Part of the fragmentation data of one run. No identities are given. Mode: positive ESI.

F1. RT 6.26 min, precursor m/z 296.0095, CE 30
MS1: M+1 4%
{"masses": [160.0346],
 "heights": [1000]}

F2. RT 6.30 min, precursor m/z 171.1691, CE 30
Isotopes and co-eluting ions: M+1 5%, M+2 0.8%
{"masses": [85.0289,103.0391,111.1478,171.1690],
 "heights": [36,174,46,1000]}

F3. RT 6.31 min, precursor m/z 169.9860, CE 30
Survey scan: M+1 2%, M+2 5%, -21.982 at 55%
{"masses": [91.1106,103.0392,169.9859],
 "heights": [13,30,1000]}

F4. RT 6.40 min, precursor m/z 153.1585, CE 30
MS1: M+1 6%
{"masses": [153.0662,153.1030,153.1360,153.1585],
 "heights": [8,7,12,1000]}

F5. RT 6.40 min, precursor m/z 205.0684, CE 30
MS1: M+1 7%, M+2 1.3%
{"masses": [205.0685,205.1133],
 "heights": [1000,6]}

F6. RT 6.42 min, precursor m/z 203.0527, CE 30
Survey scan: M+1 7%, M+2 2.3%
{"masses": [60.0809,112.1114,129.1383,149.1179,203.0527],
 "heights": [9,13,17,9,1000]}

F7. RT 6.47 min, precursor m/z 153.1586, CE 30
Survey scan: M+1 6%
{"masses": [66.1155,68.1296,153.1585],
 "heights": [274,210,1000]}

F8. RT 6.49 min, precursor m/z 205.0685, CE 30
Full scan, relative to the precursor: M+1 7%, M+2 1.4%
{"masses": [54.9672,167.8306,188.8001,205.0686],
 "heights": [7,8,7,1000]}

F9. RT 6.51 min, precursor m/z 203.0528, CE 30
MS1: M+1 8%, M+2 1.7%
{"masses": [54.9470,58.0740,86.0970,102.1272,110.1435,112.1119,114.0915,129.1388,130.0859,143.1181,195.7859,200.1495,203.0529],
 "heights": [17,17,25,19,16,28,27,51,18,29,19,18,1000]}

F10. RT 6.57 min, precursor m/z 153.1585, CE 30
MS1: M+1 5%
{"masses": [110.0711,153.1586],
 "heights": [25,1000]}

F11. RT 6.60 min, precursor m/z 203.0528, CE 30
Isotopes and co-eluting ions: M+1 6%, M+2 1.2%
{"masses": [65.9576,203.0527],
 "heights": [7,1000]}

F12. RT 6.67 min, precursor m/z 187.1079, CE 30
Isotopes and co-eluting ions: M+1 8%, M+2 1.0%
{"masses": [70.0652,187.1078],
 "heights": [1000,237]}

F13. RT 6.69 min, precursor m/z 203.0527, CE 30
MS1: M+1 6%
{"masses": [70.0653,74.0599,86.0971,129.1381,130.8450,134.9810,167.0823,203.0528],
 "heights": [50,41,43,40,32,28,34,1000]}

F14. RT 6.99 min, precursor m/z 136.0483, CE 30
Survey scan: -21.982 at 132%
{"masses": [91.0546,136.0486],
 "heights": [318,1000]}

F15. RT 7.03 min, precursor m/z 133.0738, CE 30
{"masses": [88.0590,90.0553,91.0585,115.0701],
 "heights": [39,575,1000,36]}

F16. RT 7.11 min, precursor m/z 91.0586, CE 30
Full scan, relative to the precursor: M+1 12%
{"masses": [81.7526,91.0592],
 "heights": [160,1000]}

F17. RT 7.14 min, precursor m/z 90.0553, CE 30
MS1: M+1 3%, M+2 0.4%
{"masses": [51.8046,90.0553],
 "heights": [177,1000]}

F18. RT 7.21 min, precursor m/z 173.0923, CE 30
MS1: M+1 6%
{"masses": [70.0652,173.0924],
 "heights": [1000,192]}

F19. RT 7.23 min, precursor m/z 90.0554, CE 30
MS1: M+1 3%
{"masses": [53.3097,54.1269,58.9084,60.0449,64.1656,90.0554],
 "heights": [146,181,173,182,174,1000]}

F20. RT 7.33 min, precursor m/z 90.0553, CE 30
{"masses": [72.0803,76.3120,90.0552],
 "heights": [444,507,1000]}

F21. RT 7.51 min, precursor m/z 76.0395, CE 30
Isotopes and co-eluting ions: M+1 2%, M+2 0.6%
{"masses": [57.2642,76.0395],
 "heights": [34,1000]}

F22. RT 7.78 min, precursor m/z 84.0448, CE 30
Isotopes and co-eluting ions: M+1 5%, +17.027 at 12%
{"masses": [56.0498,84.0449],
 "heights": [575,1000]}

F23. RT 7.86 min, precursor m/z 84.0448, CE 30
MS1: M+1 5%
{"masses": [56.0498,84.0449],
 "heights": [634,1000]}

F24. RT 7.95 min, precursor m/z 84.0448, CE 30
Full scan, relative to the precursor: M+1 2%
{"masses": [56.0498,84.0449],
 "heights": [630,1000]}

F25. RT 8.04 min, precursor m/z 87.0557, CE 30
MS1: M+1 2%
{"masses": [70.0288,87.0558],
 "heights": [1000,231]}

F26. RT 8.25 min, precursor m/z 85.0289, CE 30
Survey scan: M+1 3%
{"masses": [55.0182,57.0338,85.0289],
 "heights": [94,307,1000]}

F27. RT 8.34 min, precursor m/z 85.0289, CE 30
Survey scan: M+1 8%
{"masses": [55.0182,57.0338,85.0289],
 "heights": [90,302,1000]}

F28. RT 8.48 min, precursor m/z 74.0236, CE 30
{"masses": [56.0499,74.0237],
 "heights": [247,1000]}

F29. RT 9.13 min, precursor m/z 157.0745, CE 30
{"masses": [96.0639,110.0713,111.0749],
 "heights": [59,220,1000]}

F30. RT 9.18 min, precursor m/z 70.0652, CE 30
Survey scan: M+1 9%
{"masses": [68.0495,70.0652],
 "heights": [16,1000]}

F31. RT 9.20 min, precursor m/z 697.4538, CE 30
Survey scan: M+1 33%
{"masses": [175.1192,349.2307],
 "heights": [1000,355]}

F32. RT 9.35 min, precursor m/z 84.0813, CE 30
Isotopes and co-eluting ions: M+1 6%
{"masses": [55.0546,56.0498,67.0544,84.0813],
 "heights": [31,257,25,1000]}

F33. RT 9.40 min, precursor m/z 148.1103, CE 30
{"masses": [84.0813,85.0846,131.0900],
 "heights": [307,1000,329]}

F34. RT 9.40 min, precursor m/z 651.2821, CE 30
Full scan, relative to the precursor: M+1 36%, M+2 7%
{"masses": [84.0813,130.0864,147.1129],
 "heights": [349,500,1000]}

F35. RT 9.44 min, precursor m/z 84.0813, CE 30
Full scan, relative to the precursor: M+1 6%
{"masses": [55.0545,56.0498,67.0544,69.0573,84.0813],
 "heights": [26,276,28,10,1000]}

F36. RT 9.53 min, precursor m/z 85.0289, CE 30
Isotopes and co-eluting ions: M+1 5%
{"masses": [55.0182,57.0338,85.0289],
 "heights": [75,280,1000]}

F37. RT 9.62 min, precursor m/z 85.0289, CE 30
{"masses": [55.0182,57.0338,85.0289],
 "heights": [79,291,1000]}

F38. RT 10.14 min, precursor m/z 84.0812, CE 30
{"masses": [55.0547,56.0498,67.0543,84.0813],
 "heights": [28,319,19,1000]}

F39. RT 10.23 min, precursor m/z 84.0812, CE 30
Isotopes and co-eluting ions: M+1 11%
{"masses": [55.0545,56.0498,67.0543,84.0812],
 "heights": [25,271,27,1000]}

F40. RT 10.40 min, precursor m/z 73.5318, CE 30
{"masses": [56.0497,62.0240,62.5247,67.9982,71.0291,71.5298],
 "heights": [38,813,49,70,1000,67]}

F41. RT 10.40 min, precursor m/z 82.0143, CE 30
{"masses": [62.0240,71.0291,82.0143],
 "heights": [775,1000,386]}

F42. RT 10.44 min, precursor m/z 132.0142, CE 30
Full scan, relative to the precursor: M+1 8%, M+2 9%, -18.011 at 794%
{"masses": [69.3844,73.3077,86.0970],
 "heights": [203,220,1000]}

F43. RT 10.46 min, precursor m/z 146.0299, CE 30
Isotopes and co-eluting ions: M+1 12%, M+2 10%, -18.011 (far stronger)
{"masses": [52.9127,69.2812,72.0808,75.5296,112.1123],
 "heights": [116,103,1000,108,167]}

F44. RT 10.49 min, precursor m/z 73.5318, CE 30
{"masses": [50.5163,56.0499,58.9980,62.0240,62.5245,67.9985,71.0291,71.5297],
 "heights": [31,56,31,859,89,71,1000,87]}

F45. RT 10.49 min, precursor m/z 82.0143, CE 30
{"masses": [50.5162,54.6127,62.0241,71.0292,82.0144],
 "heights": [57,39,807,1000,299]}

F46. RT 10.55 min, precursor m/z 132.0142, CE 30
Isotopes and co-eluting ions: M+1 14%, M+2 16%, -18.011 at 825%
{"masses": [72.9927,86.0967,90.0158,90.0551],
 "heights": [193,1000,194,540]}

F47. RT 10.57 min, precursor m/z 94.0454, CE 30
{"masses": [62.0241,62.0271,70.0769,71.0291],
 "heights": [720,95,89,1000]}

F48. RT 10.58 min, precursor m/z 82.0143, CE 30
{"masses": [56.9648,62.0241,67.0414,71.0292,82.0142],
 "heights": [117,582,115,1000,222]}

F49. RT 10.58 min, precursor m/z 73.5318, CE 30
{"masses": [56.0498,62.0240,67.9981,71.0292,71.5298],
 "heights": [294,698,64,1000,106]}

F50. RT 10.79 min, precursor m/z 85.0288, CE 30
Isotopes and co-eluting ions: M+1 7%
{"masses": [55.0182,56.9650,57.0338,85.0289],
 "heights": [87,29,316,1000]}

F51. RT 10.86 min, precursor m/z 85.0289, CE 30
{"masses": [55.0182,56.9651,57.0338,75.9876,85.0289],
 "heights": [82,45,300,10,1000]}

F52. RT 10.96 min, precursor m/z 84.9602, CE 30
{"masses": [56.9651,57.0342,68.0497,84.9602],
 "heights": [265,40,49,1000]}

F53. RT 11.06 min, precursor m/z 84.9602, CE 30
{"masses": [56.9651,76.0368,84.9602],
 "heights": [310,27,1000]}

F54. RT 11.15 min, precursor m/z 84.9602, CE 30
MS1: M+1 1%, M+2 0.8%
{"masses": [56.9651,84.9602],
 "heights": [278,1000]}

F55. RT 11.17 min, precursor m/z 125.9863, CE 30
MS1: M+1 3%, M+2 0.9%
{"masses": [84.9602],
 "heights": [1000]}

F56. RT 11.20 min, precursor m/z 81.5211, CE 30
{"masses": [56.9651],
 "heights": [1000]}

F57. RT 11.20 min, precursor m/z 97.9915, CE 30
{"masses": [56.9651,97.9914],
 "heights": [1000,68]}

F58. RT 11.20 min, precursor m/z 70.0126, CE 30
{"masses": [56.9651,58.5048,67.5099],
 "heights": [1000,358,353]}

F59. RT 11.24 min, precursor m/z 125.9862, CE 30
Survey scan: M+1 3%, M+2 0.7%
{"masses": [84.9602],
 "heights": [1000]}

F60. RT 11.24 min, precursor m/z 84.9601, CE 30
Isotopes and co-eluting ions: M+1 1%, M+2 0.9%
{"masses": [56.9650,84.9601],
 "heights": [277,1000]}

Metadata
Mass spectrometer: Thermo Q Exactive HF hybrid Orbitrap
Study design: Mice of the genetically resistant CBA/J strain were switched for two days to a free L-amino acid diet, a casein diet or vivarium chow, without infection. Small intestinal content metabolomics asks how dietary amino acids change the gut metabolome that supports Salmonella Typhimurium colonization.
Sample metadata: run type: pooled QC; chromatography: HILIC; XBridge BEH Amide (100 x 2.1mm,2.5um); material: Feces
Title: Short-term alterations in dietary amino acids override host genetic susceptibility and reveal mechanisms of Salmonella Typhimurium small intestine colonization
